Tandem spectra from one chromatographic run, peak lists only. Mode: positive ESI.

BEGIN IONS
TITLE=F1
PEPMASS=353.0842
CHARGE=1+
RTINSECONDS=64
61.011 3
78.026 3
150.194 3
185.042 50
190.023 24
191.031 38
215.034 3
221.190 3
251.069 3
269.082 4
279.064 3
297.076 11
325.071 5
335.272 3
353.084 100
END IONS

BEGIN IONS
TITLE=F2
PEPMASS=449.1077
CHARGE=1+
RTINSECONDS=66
123.044 100
139.039 12
165.018 28
173.023 14
177.018 30
183.029 13
191.034 12
205.049 11
219.029 33
231.029 29
249.039 12
255.065 14
261.040 12
283.060 21
297.076 33
299.055 11
317.066 11
325.070 41
END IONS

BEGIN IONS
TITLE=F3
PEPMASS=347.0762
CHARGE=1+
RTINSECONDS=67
85.029 9
123.044 99
124.048 3
135.044 9
151.039 6
161.023 4
163.039 6
173.023 24
191.034 31
195.029 100
196.032 3
255.065 42
257.043 3
273.076 42
283.060 27
301.071 26
311.055 5
329.067 11
END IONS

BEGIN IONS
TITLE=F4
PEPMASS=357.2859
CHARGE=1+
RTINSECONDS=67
69.070 2
96.081 15
113.108 4
114.091 92
115.095 3
131.118 31
209.165 24
226.191 10
227.175 100
228.179 6
244.202 57
245.205 5
322.249 12
339.275 12
340.259 34
341.263 4
357.286 53
END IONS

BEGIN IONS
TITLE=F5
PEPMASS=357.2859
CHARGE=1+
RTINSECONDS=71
69.070 2
96.081 15
113.107 2
114.091 84
131.118 33
209.165 23
226.191 9
227.175 100
228.178 8
244.201 52
322.249 12
339.275 13
340.259 28
341.262 4
357.286 43
END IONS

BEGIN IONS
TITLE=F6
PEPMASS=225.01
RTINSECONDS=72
55.935 9
61.011 14
62.019 82
63.022 6
64.015 7
71.930 15
72.938 9
90.948 10
118.925 6
134.956 5
137.012 25
146.996 12
150.951 7
151.959 5
155.022 11
165.007 100
166.008 11
183.017 16
END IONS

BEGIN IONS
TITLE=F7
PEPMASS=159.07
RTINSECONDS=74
55.935 91
57.034 40
72.938 15
73.945 8
88.969 17
89.940 6
90.948 21
97.008 9
106.992 16
107.951 17
113.964 13
114.972 15
125.002 22
125.961 14
128.951 100
135.945 56
146.961 39
153.956 25
END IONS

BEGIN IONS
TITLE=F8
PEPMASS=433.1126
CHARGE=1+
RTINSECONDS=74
107.049 100
139.039 13
165.018 29
173.023 10
177.018 36
183.028 15
191.033 10
205.049 9
215.033 11
219.028 39
231.028 27
249.039 14
255.065 9
261.039 14
267.065 14
281.080 23
301.070 13
309.075 38
END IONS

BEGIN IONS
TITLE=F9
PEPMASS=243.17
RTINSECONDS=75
85.065 41
113.060 29
114.091 100
115.095 4
131.118 15
140.047 3
155.070 3
181.049 3
208.133 3
END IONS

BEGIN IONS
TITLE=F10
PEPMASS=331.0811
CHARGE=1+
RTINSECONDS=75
85.029 7
107.049 100
108.053 5
135.044 8
151.039 5
163.039 4
173.023 13
177.018 5
191.034 20
195.029 82
196.032 5
239.070 27
241.049 3
257.081 43
258.085 5
267.065 14
285.075 25
313.070 10
END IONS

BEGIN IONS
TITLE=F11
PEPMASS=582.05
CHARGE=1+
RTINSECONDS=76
150.951 23
191.953 17
266.958 53
300.008 45
325.954 29
326.961 100
331.998 14
345.005 13
355.998 22
357.006 26
366.990 17
373.001 14
383.993 36
385.000 69
386.008 21
396.999 19
403.009 17
463.015 15
END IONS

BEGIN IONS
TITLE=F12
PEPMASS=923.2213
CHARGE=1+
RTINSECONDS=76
113.021 2
143.031 15
301.031 4
319.043 4
323.052 5
337.053 14
353.063 9
383.072 12
389.069 4
431.080 3
437.085 10
455.095 63
456.097 9
473.105 100
474.109 12
END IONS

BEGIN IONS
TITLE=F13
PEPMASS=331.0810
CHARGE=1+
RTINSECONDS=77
85.029 7
107.049 100
108.053 12
135.044 8
151.039 6
163.039 5
173.023 14
191.034 20
195.029 80
196.032 12
239.070 26
240.074 7
257.081 37
258.084 11
267.065 12
285.075 19
286.079 6
313.071 9
END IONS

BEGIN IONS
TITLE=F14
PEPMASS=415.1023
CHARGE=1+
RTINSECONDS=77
85.029 20
107.049 89
121.029 11
139.039 30
165.018 98
179.034 12
183.029 48
189.018 24
205.049 28
219.029 15
231.029 100
233.044 14
249.039 58
255.065 19
261.039 13
271.060 12
283.060 14
301.070 20
END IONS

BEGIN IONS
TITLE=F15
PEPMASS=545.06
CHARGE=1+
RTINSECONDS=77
107.049 30
266.959 50
267.966 25
293.946 54
307.962 32
325.987 25
341.983 53
355.998 28
357.005 37
367.998 48
370.985 54
371.992 32
383.992 78
385.000 100
386.011 55
388.996 52
403.011 28
404.019 25
END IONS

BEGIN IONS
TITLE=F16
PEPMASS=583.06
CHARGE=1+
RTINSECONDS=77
150.951 23
266.958 63
300.008 19
325.954 21
326.962 67
329.010 14
338.994 15
345.005 18
355.998 16
357.005 46
366.989 34
373.000 15
383.993 21
385.000 100
386.004 22
396.999 22
403.009 35
421.022 27
END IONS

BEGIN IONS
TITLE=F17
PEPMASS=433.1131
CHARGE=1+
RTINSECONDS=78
107.049 100
139.039 13
165.018 41
173.023 14
177.018 30
183.029 11
191.034 10
215.034 10
219.029 34
231.029 37
239.070 15
249.038 9
255.065 9
261.039 11
267.065 17
281.081 25
301.070 15
309.076 39
END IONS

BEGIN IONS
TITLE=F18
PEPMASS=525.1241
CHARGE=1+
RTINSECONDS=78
85.029 26
103.039 38
139.039 100
173.023 24
177.018 50
191.034 31
195.029 82
219.029 62
261.039 49
271.059 26
273.039 22
289.070 29
299.055 55
313.070 22
317.065 63
327.049 28
341.065 30
383.076 24
END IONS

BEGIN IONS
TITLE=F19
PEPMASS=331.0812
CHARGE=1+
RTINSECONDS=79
85.029 6
107.049 100
108.053 3
135.044 8
151.039 5
163.039 5
165.018 3
173.023 15
177.018 5
191.034 23
195.029 85
196.032 5
239.070 29
257.081 50
258.084 4
267.065 15
285.075 24
313.070 11
END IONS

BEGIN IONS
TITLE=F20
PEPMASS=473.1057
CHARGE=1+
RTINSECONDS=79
55.062 20
113.021 28
143.031 100
227.841 24
337.050 36
437.081 30
455.091 32
473.104 46
END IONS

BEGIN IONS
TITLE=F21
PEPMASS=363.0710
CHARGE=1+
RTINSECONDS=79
85.029 11
139.039 100
149.023 12
163.039 9
173.023 13
177.018 11
191.034 31
195.029 92
219.029 17
253.049 15
267.029 12
271.060 36
285.039 14
289.070 40
299.055 28
317.066 27
327.049 9
345.060 10
END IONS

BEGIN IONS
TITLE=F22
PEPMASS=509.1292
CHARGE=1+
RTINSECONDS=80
97.029 33
123.044 76
139.039 43
165.018 77
183.029 40
195.029 15
205.049 20
217.050 13
231.029 100
233.044 17
243.029 16
249.039 58
261.039 37
271.060 15
299.054 33
317.065 41
383.075 17
395.076 19
END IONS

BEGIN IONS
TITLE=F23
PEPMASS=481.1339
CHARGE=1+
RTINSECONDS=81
137.060 17
195.029 12
231.030 3
315.085 3
331.044 89
332.048 11
343.043 9
357.022 3
357.062 22
361.055 100
362.057 5
371.076 13
381.058 3
385.054 24
386.061 3
397.055 17
409.057 16
427.064 5
END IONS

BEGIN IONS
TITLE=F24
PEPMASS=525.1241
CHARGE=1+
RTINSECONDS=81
85.029 25
103.039 40
139.039 77
177.017 36
191.034 28
195.029 100
219.028 79
245.044 23
261.039 54
271.060 29
273.040 21
289.070 20
299.054 48
317.065 56
327.050 29
341.067 24
365.065 18
383.076 18
END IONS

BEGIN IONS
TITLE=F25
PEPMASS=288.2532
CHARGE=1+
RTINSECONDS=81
62.061 14
69.070 9
85.065 6
102.092 100
103.095 2
123.117 5
128.107 3
184.170 4
202.180 21
288.253 37
END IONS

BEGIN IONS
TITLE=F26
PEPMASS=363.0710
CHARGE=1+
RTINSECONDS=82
64.056 7
64.060 8
85.029 10
135.044 5
139.039 38
149.023 7
163.039 6
173.023 16
177.018 6
191.034 16
195.029 100
196.032 6
219.030 5
253.049 9
271.060 24
289.070 13
299.055 12
317.064 12
END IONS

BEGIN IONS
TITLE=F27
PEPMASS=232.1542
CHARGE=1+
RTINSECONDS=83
55.055 6
69.070 3
83.050 3
96.081 5
101.060 6
114.091 100
115.076 4
115.095 4
132.102 19
214.144 26
215.147 3
END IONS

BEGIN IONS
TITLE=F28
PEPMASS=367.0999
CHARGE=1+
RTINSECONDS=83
53.901 2
64.050 28
162.029 26
227.052 5
340.100 2
367.099 100
END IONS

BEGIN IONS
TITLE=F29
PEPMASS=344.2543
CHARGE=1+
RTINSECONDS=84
55.055 2
89.060 6
96.081 6
114.091 100
115.095 5
131.118 20
214.143 3
227.175 36
228.159 12
228.179 2
244.202 13
326.243 16
327.227 12
END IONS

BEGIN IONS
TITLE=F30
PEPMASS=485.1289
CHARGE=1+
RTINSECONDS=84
81.034 4
85.029 2
97.029 8
109.029 8
127.039 11
139.039 3
153.018 100
154.021 2
170.057 3
171.029 7
END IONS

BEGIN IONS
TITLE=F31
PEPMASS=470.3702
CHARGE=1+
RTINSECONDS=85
64.017 8
96.081 20
113.107 10
114.091 100
131.118 18
209.165 43
226.191 20
227.175 89
228.159 12
244.202 48
322.249 35
339.276 14
340.259 44
357.286 49
358.289 7
452.359 18
453.344 24
470.370 49
END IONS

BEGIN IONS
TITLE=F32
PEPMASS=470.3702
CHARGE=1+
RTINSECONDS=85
96.081 22
114.091 100
131.118 20
209.165 39
226.191 17
227.175 72
228.159 11
228.179 14
244.202 42
322.248 27
339.275 10
340.258 34
341.264 10
357.286 37
358.289 14
452.359 15
453.344 20
470.370 34
END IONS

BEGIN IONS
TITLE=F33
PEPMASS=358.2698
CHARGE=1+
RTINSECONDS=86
96.081 11
113.108 3
114.091 100
115.076 3
115.095 4
131.118 6
132.102 11
209.165 11
210.112 3
227.175 39
228.159 58
229.163 4
245.186 30
322.248 5
340.259 12
341.242 16
342.248 3
358.270 22
END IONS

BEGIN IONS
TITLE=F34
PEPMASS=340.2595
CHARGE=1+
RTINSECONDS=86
69.070 13
96.081 87
97.065 5
97.084 2
113.107 35
114.092 97
115.075 5
115.095 2
209.165 100
210.168 7
226.191 13
227.175 58
228.159 12
228.179 3
322.249 34
323.250 5
340.259 64
END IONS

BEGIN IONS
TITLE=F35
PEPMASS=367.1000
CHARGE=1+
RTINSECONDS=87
64.035 44
67.035 43
178.164 44
217.996 50
242.278 45
361.739 49
367.096 100
END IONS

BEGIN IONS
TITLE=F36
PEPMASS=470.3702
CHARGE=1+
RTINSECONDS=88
96.081 19
113.108 8
114.091 100
131.118 15
209.165 44
226.191 21
227.175 85
228.159 11
228.178 9
244.202 49
322.249 36
339.275 15
340.259 47
357.285 52
358.292 7
452.359 20
453.344 30
470.370 59
END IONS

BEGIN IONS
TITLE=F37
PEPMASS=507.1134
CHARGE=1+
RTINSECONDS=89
85.029 16
103.039 22
139.039 25
165.018 29
177.018 30
191.034 30
193.050 15
215.034 16
219.029 100
243.029 18
261.039 87
299.055 20
313.070 21
315.050 21
327.050 35
341.065 25
365.066 20
369.060 20
END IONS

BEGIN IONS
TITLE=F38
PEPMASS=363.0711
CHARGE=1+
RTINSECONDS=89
85.029 7
135.044 3
139.039 15
149.023 3
163.040 5
171.028 3
173.023 15
177.018 4
191.033 9
195.029 100
196.032 6
253.049 4
271.060 16
289.070 6
299.055 8
305.157 4
317.064 4
346.211 5
END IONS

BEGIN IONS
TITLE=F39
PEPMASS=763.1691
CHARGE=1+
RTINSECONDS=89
81.905 3
99.006 3
114.964 3
114.973 4
185.042 5
231.026 100
231.048 5
327.871 4
393.078 66
394.081 7
499.127 4
557.924 5
END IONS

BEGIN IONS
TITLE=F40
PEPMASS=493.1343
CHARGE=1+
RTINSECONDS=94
97.029 33
107.049 83
139.039 33
165.018 80
179.034 16
183.029 43
195.029 16
205.049 24
219.029 14
231.029 100
243.028 19
249.039 77
255.065 15
261.039 39
301.070 53
351.086 16
367.081 22
379.081 18
END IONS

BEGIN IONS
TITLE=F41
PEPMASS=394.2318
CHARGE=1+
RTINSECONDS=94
266.184 28
267.187 2
377.205 1
394.231 100
END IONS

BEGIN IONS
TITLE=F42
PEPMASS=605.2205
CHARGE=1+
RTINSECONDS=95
63.050 3
142.945 3
244.203 4
401.901 3
411.140 10
427.136 38
428.142 5
442.158 15
443.167 81
444.171 13
557.823 3
605.220 100
END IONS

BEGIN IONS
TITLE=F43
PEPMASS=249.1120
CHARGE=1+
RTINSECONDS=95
129.070 22
131.085 39
143.085 11
145.065 10
157.064 13
159.080 75
161.095 22
170.914 8
171.080 18
173.060 9
187.075 63
188.925 17
189.091 35
199.075 11
204.078 38
216.078 16
231.101 26
249.112 100
END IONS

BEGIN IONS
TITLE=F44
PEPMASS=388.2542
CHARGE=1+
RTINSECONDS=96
65.048 3
65.050 19
89.060 100
111.034 3
114.092 3
133.085 38
178.056 3
245.990 3
273.264 3
END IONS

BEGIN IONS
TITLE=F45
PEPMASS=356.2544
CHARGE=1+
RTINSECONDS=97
85.065 11
96.081 7
113.060 11
113.108 4
114.091 100
115.095 4
131.118 13
190.123 5
207.149 3
208.133 20
226.191 3
227.175 15
244.201 6
338.243 2
END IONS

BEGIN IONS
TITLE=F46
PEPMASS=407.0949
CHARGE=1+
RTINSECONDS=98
64.956 3
185.042 8
230.018 12
245.042 100
246.045 8
407.095 13
END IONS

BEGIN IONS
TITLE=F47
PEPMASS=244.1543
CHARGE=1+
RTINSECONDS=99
85.065 68
86.068 3
113.060 46
114.091 100
115.095 5
132.102 17
END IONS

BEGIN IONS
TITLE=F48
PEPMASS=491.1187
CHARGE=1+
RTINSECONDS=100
85.029 20
103.039 27
123.044 100
173.023 20
177.018 44
191.034 17
215.034 19
219.029 37
243.029 31
255.065 24
257.044 15
261.039 41
283.060 28
297.076 20
325.071 30
339.086 16
367.081 20
413.087 12
END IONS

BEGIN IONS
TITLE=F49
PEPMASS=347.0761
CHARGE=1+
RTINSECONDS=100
85.029 6
123.044 100
124.047 4
135.044 8
151.039 8
163.039 6
165.018 4
173.023 18
177.018 5
191.034 28
195.029 91
196.033 4
255.065 34
273.076 49
274.080 5
283.060 21
301.071 28
329.066 11
END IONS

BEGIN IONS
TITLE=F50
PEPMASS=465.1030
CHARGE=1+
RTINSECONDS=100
85.029 4
137.023 3
303.050 3
315.050 90
316.053 11
327.050 11
341.028 4
341.065 23
345.060 100
346.064 12
355.081 13
365.066 5
369.060 28
370.063 4
381.061 20
383.076 3
393.061 14
411.071 9
END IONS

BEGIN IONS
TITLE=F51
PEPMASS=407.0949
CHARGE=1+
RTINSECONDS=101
85.960 2
138.128 2
185.042 10
230.018 11
245.042 100
246.045 4
407.095 15
END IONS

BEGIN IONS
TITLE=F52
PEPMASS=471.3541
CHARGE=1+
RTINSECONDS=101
96.081 22
113.108 7
114.092 100
132.102 10
209.165 43
226.191 9
227.175 52
228.159 80
245.186 50
322.249 31
340.259 29
341.242 42
342.246 6
358.270 55
359.273 8
453.343 34
454.332 14
471.354 53
END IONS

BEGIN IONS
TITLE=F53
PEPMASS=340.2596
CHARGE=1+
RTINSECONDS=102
61.011 5
69.070 17
96.081 80
97.065 5
113.108 31
114.092 90
115.095 5
209.165 100
210.168 10
226.192 9
227.175 42
228.159 10
228.179 5
240.962 5
291.100 3
297.977 5
322.249 33
340.259 57
END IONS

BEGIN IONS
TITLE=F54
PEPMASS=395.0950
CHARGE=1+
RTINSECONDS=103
55.019 2
123.044 13
187.039 7
189.054 3
190.023 31
191.031 30
215.034 19
217.049 13
227.052 34
243.029 37
244.032 4
245.046 2
261.039 9
321.075 6
325.070 3
339.087 2
349.072 4
395.094 100
END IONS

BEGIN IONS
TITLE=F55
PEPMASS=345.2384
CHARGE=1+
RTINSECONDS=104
55.055 2
63.919 6
69.070 3
96.081 6
101.060 3
114.092 100
115.076 4
115.095 4
132.102 16
227.175 8
228.159 61
229.163 4
245.186 15
327.228 20
328.230 2
END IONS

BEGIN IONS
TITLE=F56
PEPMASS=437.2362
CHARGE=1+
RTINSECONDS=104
63.883 22
63.887 4
143.889 2
149.024 4
194.117 1
437.236 100
END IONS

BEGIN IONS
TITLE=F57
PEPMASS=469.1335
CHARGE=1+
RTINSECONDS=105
50.043 2
81.034 3
123.044 3
151.039 5
155.070 4
174.917 2
175.037 3
181.049 100
182.053 3
183.066 3
317.083 23
337.089 3
339.332 2
438.108 3
469.131 26
END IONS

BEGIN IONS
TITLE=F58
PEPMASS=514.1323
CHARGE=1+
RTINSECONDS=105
63.962 77
141.115 5
163.039 5
169.047 11
170.021 16
177.054 6
181.049 100
182.052 9
184.037 7
198.793 5
230.043 32
235.017 5
325.087 9
358.089 7
367.100 21
374.086 10
400.387 6
514.130 63
END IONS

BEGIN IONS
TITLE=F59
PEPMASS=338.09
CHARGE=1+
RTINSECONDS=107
62.033 4
159.999 4
175.036 75
176.040 20
185.042 100
186.045 9
186.152 4
191.949 4
214.099 4
219.029 5
237.033 6
263.050 5
291.046 4
338.093 44
END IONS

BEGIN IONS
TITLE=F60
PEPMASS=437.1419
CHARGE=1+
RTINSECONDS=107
82.966 5
114.092 33
149.023 10
152.107 19
176.107 7
183.993 5
193.133 7
194.117 33
217.048 6
227.053 9
227.176 7
228.159 6
230.027 6
232.070 100
233.077 22
305.826 5
406.126 6
437.140 25
END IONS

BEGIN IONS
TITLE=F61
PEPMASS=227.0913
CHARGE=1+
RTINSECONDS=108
93.070 7
114.092 4
121.065 78
121.101 4
123.044 4
140.046 11
149.060 30
155.070 10
159.055 6
167.004 6
177.054 100
178.058 8
181.086 50
182.089 2
209.081 2
END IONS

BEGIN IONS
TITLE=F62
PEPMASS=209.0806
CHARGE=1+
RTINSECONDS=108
93.070 10
107.086 5
121.065 100
121.101 5
122.068 6
131.085 7
149.023 12
149.060 38
149.096 8
159.055 8
163.039 8
177.054 75
178.058 6
185.928 10
185.965 5
186.928 5
194.020 9
203.938 27
END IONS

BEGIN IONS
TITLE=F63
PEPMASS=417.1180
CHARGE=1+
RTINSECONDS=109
147.044 14
165.018 30
177.018 10
183.029 12
191.034 19
195.029 4
219.029 100
220.032 6
231.029 35
233.044 5
243.029 12
249.039 10
261.039 31
279.049 5
285.075 23
297.076 22
339.086 11
351.086 7
END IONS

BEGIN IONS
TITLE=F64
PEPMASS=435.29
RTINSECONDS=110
147.044 11
165.018 33
177.018 8
183.029 6
191.034 10
195.029 100
196.032 7
219.029 54
220.032 6
231.029 41
243.029 17
249.039 8
261.039 22
285.076 22
297.077 13
339.086 6
351.086 8
435.294 47
END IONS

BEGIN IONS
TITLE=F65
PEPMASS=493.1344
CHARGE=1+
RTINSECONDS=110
85.029 13
103.039 19
107.049 100
173.023 12
177.018 19
191.034 16
195.029 56
219.029 30
239.070 13
243.028 18
257.080 12
261.039 40
267.064 21
281.080 11
285.076 37
309.076 19
323.091 14
351.086 17
END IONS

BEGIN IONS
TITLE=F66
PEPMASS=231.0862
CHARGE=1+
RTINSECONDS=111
55.055 9
57.034 8
69.034 100
69.070 8
70.037 4
83.086 63
84.089 3
87.044 34
93.070 3
95.086 3
111.081 26
121.028 6
129.055 36
129.091 4
139.075 4
157.086 9
175.096 10
END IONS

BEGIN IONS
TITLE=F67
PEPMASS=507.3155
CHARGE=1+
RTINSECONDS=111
89.060 1
115.048 1
199.250 1
284.213 1
289.320 1
377.206 3
379.268 23
380.271 3
507.315 100
END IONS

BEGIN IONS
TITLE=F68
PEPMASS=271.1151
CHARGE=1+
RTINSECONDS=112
69.026 4
99.884 5
114.092 5
149.023 86
215.070 100
216.075 5
243.065 10
247.026 10
271.116 68
END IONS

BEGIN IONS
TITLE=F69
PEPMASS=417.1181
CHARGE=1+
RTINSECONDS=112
147.044 13
165.018 28
177.018 10
183.029 13
191.034 20
195.028 4
219.029 100
220.032 7
231.029 33
233.044 5
243.029 11
249.039 10
261.039 31
279.049 7
285.075 24
297.076 21
339.086 11
351.086 9
END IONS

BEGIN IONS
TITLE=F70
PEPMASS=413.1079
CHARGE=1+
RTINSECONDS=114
109.028 4
114.091 12
209.044 100
210.047 7
END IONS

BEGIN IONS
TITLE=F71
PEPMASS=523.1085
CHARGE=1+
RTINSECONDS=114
85.029 4
103.039 7
331.045 39
332.049 6
343.044 19
355.043 4
357.061 20
361.055 100
362.058 11
371.076 24
381.061 12
385.055 24
386.060 4
399.072 5
409.055 21
410.057 4
427.066 34
428.070 5
END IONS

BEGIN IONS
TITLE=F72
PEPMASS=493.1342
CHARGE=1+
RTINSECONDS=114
85.029 16
103.039 23
107.049 100
173.023 15
177.018 23
191.034 17
195.029 48
219.028 18
239.070 17
241.049 15
243.029 28
257.081 17
261.039 31
267.065 25
285.076 44
309.076 19
323.091 15
351.086 22
END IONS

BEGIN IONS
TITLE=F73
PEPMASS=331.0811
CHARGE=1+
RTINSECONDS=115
85.029 6
107.049 100
108.053 4
135.044 8
151.039 6
163.039 6
165.018 3
173.023 16
177.018 5
191.034 24
195.029 88
196.032 5
239.070 27
257.081 46
258.084 4
267.065 17
285.076 28
313.070 13
END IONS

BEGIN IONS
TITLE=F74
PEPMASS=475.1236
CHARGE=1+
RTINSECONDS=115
85.029 16
103.039 25
107.049 100
165.018 13
173.023 22
177.018 40
191.034 13
215.034 16
219.029 31
239.070 19
243.029 29
261.039 38
267.065 26
281.081 19
309.075 24
323.091 17
351.086 19
379.081 11
END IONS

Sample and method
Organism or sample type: Euphorbiaceae
Mass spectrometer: Q-Exactive Plus
Preparation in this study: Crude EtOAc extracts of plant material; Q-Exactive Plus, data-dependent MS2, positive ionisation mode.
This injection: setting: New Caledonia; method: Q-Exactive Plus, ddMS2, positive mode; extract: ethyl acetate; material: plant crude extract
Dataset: New Caledonian Euphorbiaceae part1
Tags: euphorbiaceae, new-caledonia
